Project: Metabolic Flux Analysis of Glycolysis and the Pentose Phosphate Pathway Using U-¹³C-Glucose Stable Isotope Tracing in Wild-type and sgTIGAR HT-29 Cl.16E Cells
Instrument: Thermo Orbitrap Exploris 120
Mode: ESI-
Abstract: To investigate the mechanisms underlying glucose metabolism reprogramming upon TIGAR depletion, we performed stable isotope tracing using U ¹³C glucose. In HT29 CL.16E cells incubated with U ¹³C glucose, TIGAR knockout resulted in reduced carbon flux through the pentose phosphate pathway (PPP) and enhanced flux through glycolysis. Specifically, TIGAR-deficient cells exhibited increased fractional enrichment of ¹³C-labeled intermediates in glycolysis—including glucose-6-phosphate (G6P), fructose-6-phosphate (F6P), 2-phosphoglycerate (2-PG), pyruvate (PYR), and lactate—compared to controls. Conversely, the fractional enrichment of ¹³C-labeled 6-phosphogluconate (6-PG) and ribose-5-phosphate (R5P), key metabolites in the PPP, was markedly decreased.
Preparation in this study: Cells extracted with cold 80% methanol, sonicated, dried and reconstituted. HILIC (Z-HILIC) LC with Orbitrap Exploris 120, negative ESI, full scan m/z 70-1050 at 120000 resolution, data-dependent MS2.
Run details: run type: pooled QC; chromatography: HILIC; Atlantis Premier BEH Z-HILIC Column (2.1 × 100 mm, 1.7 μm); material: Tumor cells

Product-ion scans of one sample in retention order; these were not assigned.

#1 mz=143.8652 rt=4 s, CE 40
#Product m/z;relative abundance
61.988;1.00
99.926;0.12
143.865;0.25

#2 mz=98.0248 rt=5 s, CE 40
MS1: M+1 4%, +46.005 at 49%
#Product m/z;relative abundance
50.120;0.06
72.780;0.07
74.575;0.06
79.302;0.07
82.229;0.07
98.025;1.00

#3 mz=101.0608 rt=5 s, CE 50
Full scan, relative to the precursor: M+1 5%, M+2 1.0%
#Product m/z;relative abundance
59.600;0.45
61.988;1.00
90.863;0.53
98.490;0.54
99.442;0.44

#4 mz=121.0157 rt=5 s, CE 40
#Product m/z;relative abundance
61.988;0.33
78.967;0.18
80.912;0.14
121.016;1.00

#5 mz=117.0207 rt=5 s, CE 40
#Product m/z;relative abundance
59.014;0.05
90.010;0.06
99.926;0.56
117.021;1.00

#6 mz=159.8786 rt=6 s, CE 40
#Product m/z;relative abundance
57.976;0.25
61.988;1.00
116.929;0.24
133.027;0.36
141.868;0.24

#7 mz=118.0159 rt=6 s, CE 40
#Product m/z;relative abundance
66.010;0.09
74.025;0.11
90.010;0.41
100.926;0.09
118.016;1.00

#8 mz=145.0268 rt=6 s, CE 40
#Product m/z;relative abundance
52.976;0.28
61.988;0.65
66.010;0.42
107.003;0.22
118.095;0.24
145.027;1.00

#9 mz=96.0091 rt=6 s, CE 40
#Product m/z;relative abundance
50.627;0.11
56.471;0.12
56.475;0.12
61.564;0.11
62.121;0.11
68.014;0.12
96.009;1.00

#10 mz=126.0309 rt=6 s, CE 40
#Product m/z;relative abundance
52.732;0.43
64.554;0.39
126.031;1.00

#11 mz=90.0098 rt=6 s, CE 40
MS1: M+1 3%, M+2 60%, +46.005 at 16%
#Product m/z;relative abundance
59.249;0.08
76.986;0.10
90.010;1.00

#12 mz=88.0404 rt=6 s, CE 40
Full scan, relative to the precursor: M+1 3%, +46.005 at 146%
#Product m/z;relative abundance
88.040;1.00
